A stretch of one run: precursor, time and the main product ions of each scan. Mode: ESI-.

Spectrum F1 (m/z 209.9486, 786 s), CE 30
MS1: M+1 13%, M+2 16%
- 61.9870 = 999
- 209.9487 = 787

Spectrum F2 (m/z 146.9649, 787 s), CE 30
- 61.9870 = 999

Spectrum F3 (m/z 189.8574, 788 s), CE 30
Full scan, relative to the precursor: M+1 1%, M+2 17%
- 61.9870 = 161
- 143.8642 = 999
- 161.8749 = 490
- 189.8575 = 138

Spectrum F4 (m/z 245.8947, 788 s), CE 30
- 61.9870 = 999
- 199.9012 = 334
- 245.8947 = 310

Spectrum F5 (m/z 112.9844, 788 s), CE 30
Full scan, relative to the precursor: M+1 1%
- 57.4108 = 666
- 67.4099 = 694
- 68.9944 = 999
- 104.8092 = 597

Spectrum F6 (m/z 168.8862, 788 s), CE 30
- 61.9870 = 94
- 122.8930 = 999

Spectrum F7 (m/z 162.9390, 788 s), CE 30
- 61.9870 = 999

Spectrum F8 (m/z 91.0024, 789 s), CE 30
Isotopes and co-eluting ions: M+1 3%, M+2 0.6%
- 66.6291 = 999

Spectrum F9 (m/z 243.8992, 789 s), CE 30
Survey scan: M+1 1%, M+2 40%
- 61.9870 = 999
- 197.9059 = 408
- 243.8994 = 381

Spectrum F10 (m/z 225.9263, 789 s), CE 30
- 61.9870 = 999
- 225.9263 = 638

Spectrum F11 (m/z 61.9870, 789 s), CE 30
- 61.9870 = 999

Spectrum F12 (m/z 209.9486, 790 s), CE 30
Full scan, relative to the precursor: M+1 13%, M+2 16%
- 61.9870 = 999
- 209.9487 = 726

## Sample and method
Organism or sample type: Arabidopsis thaliana
Instrument: Thermo Q Exactive HF hybrid Orbitrap
Preparation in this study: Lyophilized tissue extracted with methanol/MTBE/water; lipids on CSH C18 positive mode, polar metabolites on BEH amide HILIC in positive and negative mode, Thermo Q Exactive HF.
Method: HILIC amide, negative mode
Material: plant tissue
Project: Arabidopsis Nit1 knockout metabolomics
